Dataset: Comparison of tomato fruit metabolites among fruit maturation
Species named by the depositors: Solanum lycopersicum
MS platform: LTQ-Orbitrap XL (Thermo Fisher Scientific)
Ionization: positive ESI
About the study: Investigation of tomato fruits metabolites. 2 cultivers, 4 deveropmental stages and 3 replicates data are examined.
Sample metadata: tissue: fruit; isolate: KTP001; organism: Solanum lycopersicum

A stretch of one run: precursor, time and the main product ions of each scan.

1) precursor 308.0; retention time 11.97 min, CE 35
<mz>178.9 201.9 209.0 243.9 245.0 265.9 279.9 290.0 290.9 307.9</mz>
<rel>59 109 42 560 93 333 862 101 47 1000</rel>

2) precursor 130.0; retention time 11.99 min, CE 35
<mz>83.8 129.9</mz>
<rel>293 1000</rel>

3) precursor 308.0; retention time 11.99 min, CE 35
<mz>178.8 201.8 209.1 243.9 245.0 265.8 279.9 290.0 307.9</mz>
<rel>33 118 42 417 81 342 795 104 1000</rel>

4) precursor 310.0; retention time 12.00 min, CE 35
<mz>113.9 177.0 201.8 203.9 243.8 246.0 247.0 267.8 281.9 291.9 292.8 309.9</mz>
<rel>51 185 51 97 225 273 52 401 921 71 59 1000</rel>

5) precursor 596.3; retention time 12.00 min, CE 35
<mz>216.9 240.9 255.0 258.4 259.0 276.7 284.9 294.3 294.9 325.0 416.1 416.8 456.1 456.8</mz>
<rel>42 66 129 49 252 116 232 102 1000 249 64 272 88 395</rel>

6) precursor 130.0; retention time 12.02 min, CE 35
<mz>83.8 129.9</mz>
<rel>294 1000</rel>

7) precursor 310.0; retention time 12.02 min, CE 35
<mz>176.9 203.9 243.3 243.9 245.9 246.9 267.9 281.9 292.1 310.0</mz>
<rel>280 80 55 128 370 41 323 957 62 1000</rel>

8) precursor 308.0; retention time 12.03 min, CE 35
<mz>178.8 201.9 207.9 209.0 243.9 244.9 265.8 279.9 281.0 290.1 291.1 307.9</mz>
<rel>48 108 38 35 447 80 357 803 32 89 51 1000</rel>

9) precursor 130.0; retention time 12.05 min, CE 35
<mz>83.8 129.8</mz>
<rel>269 1000</rel>

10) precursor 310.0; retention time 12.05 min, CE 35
<mz>113.9 177.0 201.9 203.9 243.9 245.3 245.9 247.1 267.8 281.9 292.1 293.0 309.9</mz>
<rel>59 397 42 79 194 52 294 59 384 950 82 80 1000</rel>

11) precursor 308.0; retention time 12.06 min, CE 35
<mz>178.9 201.8 209.1 243.9 245.0 265.8 279.9 290.1 291.1 307.9</mz>
<rel>36 127 45 511 108 383 861 101 37 1000</rel>

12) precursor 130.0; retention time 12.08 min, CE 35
<mz>83.8 129.9</mz>
<rel>280 1000</rel>

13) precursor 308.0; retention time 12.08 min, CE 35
<mz>178.9 201.8 207.9 208.9 243.9 245.0 265.9 279.9 290.0 307.9</mz>
<rel>38 180 69 52 515 68 401 879 100 1000</rel>

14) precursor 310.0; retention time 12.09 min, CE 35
<mz>113.8 177.0 201.9 203.9 208.8 243.9 246.0 247.2 267.9 282.0 292.1 309.9</mz>
<rel>51 347 47 88 37 186 352 38 431 912 97 1000</rel>

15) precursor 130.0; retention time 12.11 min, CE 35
<mz>83.8 129.9</mz>
<rel>285 1000</rel>

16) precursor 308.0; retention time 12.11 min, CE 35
<mz>178.9 201.9 209.0 243.9 245.0 265.9 279.9 290.0 291.0 308.0</mz>
<rel>35 110 51 454 61 353 820 85 37 1000</rel>

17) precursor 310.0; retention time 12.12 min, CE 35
<mz>176.9 202.0 203.9 243.8 245.9 246.9 267.9 281.9 292.0 292.9 309.9</mz>
<rel>442 51 86 187 265 47 367 1000 94 46 954</rel>

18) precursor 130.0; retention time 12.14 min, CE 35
<mz>83.8 129.8</mz>
<rel>286 1000</rel>

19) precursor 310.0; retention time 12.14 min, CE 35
<mz>114.0 176.9 202.0 203.9 244.0 245.3 246.0 247.1 267.9 281.9 292.0 309.9</mz>
<rel>36 367 42 73 151 51 320 46 392 893 100 1000</rel>

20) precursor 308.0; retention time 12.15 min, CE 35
<mz>179.0 201.9 209.0 243.9 244.9 265.9 279.9 289.9 290.9 307.9</mz>
<rel>53 139 42 470 91 357 918 117 55 1000</rel>

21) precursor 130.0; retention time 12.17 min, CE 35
<mz>83.8 129.8</mz>
<rel>275 1000</rel>

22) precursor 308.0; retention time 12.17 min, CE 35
<mz>201.9 208.0 208.9 243.9 244.9 265.8 279.9 290.0 291.0 307.9</mz>
<rel>108 37 63 485 81 342 870 91 62 1000</rel>

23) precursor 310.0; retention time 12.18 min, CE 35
<mz>114.0 177.0 189.1 201.9 203.8 243.9 245.9 247.0 267.8 281.9 292.0 309.9</mz>
<rel>58 322 44 51 68 165 322 39 351 906 104 1000</rel>

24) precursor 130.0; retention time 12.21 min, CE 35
<mz>83.8 129.8</mz>
<rel>273 1000</rel>

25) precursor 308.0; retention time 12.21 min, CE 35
<mz>179.0 201.9 208.9 243.9 244.9 265.7 279.8 290.0 291.1 307.9</mz>
<rel>60 121 57 454 86 401 941 168 120 1000</rel>

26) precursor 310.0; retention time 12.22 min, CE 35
<mz>113.9 177.0 203.8 209.0 243.9 245.9 247.0 267.9 281.9 292.1 309.9</mz>
<rel>40 217 84 41 166 346 62 375 834 89 1000</rel>

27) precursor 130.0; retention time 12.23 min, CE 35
<mz>83.8 129.8</mz>
<rel>288 1000</rel>

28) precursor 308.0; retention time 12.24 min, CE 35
<mz>115.0 178.8 201.9 207.9 243.9 245.0 265.8 279.9 290.1 291.1 308.0</mz>
<rel>43 69 122 40 521 75 449 993 247 283 1000</rel>

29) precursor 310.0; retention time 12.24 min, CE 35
<mz>113.9 176.9 204.0 243.9 246.0 247.0 267.9 281.9 292.0 309.9</mz>
<rel>54 166 69 161 328 54 436 1000 100 956</rel>

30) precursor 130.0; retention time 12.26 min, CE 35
<mz>83.8 129.8</mz>
<rel>283 1000</rel>
